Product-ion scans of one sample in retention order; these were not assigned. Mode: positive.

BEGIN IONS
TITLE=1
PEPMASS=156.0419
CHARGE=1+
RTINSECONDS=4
72.9377 55
73.9381 3
74.0971 17
90.9481 23
91.9483 2
108.9587 5
113.9638 82
114.9660 7
115.9644 5
130.0629 14
131.9743 44
132.9754 6
133.9745 4
156.0420 100
END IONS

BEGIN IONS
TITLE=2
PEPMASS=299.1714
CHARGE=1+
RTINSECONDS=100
57.0345 4
70.0658 11
72.0813 9
74.0857 5
82.9582 5
84.0814 17
86.0968 13
110.0717 9
130.0862 6
140.1077 6
156.1377 7
254.1806 6
281.1599 10
299.1705 100
END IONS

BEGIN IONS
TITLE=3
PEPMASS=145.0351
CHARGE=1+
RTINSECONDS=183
78.9975 2
84.0812 2
84.9601 9
85.0288 3
86.0968 4
97.0077 6
102.9706 2
104.0089 2
117.0700 4
118.0652 18
120.9805 1
121.9662 4
122.0193 100
145.0354 5
END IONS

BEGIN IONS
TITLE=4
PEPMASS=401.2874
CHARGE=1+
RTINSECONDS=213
70.0657 10
72.0815 11
84.0813 12
86.0970 14
92.9153 4
106.0493 4
110.0713 5
130.0863 5
228.0490 7
266.2144 4
303.1959 6
383.1934 5
401.2870 100
END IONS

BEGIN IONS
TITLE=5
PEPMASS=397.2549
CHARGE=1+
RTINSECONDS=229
53.0131 3
70.0658 5
72.0813 7
84.0815 8
86.0970 10
89.9501 4
126.0916 4
181.1651 4
272.1277 7
361.2844 6
377.3428 4
379.2489 6
379.2967 10
397.2565 100
END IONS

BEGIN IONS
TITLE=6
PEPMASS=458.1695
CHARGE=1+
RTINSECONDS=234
70.0657 7
84.0812 5
86.0969 9
121.1017 3
153.0522 3
228.0473 12
260.2942 4
325.0996 6
328.1090 10
449.2008 3
458.1714 100
END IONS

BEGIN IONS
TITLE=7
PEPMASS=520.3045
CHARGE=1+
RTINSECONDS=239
70.0656 13
84.0813 8
86.0970 10
89.0601 9
105.0701 6
120.0808 8
127.0387 6
352.9709 6
401.2705 6
456.3077 8
520.3054 100
END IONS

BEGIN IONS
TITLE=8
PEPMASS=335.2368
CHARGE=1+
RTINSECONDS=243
66.0684 7
68.9969 7
84.0814 8
95.0859 8
109.1009 14
135.1161 7
146.0599 8
160.9512 8
169.1014 8
317.2257 10
335.2385 100
END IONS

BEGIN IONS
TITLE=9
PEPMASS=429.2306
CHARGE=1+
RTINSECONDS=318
67.8932 12
75.0268 45
81.0702 20
95.0858 23
107.0859 19
119.0858 17
135.1178 16
159.1173 30
161.1315 25
175.1476 19
230.8251 15
339.2676 19
411.2887 17
429.2281 100
END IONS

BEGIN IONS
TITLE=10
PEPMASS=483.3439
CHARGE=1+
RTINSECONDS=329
51.0724 3
87.0450 3
95.0860 5
159.1170 8
173.0457 3
228.0484 11
265.9278 4
341.1320 7
483.3486 100
END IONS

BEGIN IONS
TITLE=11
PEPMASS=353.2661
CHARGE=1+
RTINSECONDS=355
67.0550 5
81.0706 5
84.0090 4
84.0813 11
93.0708 6
95.0860 11
109.1010 6
126.9683 4
129.9549 4
131.9492 4
261.2215 8
264.1748 5
353.2659 100
END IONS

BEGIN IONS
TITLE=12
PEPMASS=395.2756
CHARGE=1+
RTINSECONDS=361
69.0703 9
81.0706 7
85.0282 9
95.0859 17
105.0702 13
107.0854 9
119.0854 14
123.0439 9
159.1165 11
161.1328 11
173.1319 19
187.1481 15
329.8882 8
395.2766 100
END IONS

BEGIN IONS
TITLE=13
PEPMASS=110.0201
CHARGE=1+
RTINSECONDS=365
67.0549 10
67.9355 5
68.9355 2
68.9433 5
72.9377 3
77.9992 5
81.0702 4
86.0068 3
87.0045 100
88.0046 17
90.9478 3
96.0097 16
97.0098 12
105.0036 5
END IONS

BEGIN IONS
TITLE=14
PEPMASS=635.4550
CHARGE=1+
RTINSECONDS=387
159.8860 5
186.1415 5
269.9460 5
319.1932 12
337.2042 100
338.2072 7
355.2127 38
356.2176 7
375.2174 5
393.8661 5
603.9295 5
END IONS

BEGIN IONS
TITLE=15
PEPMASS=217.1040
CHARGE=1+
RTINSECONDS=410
50.9718 6
76.8847 7
80.9482 18
112.1327 8
119.0859 7
121.1011 8
122.9695 7
135.9589 6
161.1316 7
169.0462 7
217.1043 100
END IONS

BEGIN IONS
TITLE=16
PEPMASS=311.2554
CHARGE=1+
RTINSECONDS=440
52.0408 5
87.9801 7
261.3008 8
269.1845 10
311.2559 100
END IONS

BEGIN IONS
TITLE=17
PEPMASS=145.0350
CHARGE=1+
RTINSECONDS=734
62.9297 2
78.9975 1
84.9601 12
97.0079 8
102.9705 4
103.9554 1
104.0086 2
120.9810 2
121.9662 12
122.0193 100
123.0230 1
140.0294 1
145.0349 6
END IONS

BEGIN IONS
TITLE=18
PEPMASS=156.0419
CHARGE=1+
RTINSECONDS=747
72.9377 60
73.9382 3
74.0971 11
90.9481 24
108.9584 8
113.9638 100
114.9660 7
115.9643 6
126.9542 2
130.0627 8
131.9742 61
132.9762 6
149.9848 3
156.0419 73
END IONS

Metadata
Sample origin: Rattus norvegicus
Acquired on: Q Exactive
Latitude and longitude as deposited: 42.06 N, 87.67 W
Material: feces
Time: time point 1
Extract: methanol-water methanol-water (1:1)
Strain: Sprague Dawley
Method: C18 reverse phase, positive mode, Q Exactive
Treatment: control diet
Dataset: ONR Primary - Stool and Plasma
Tags: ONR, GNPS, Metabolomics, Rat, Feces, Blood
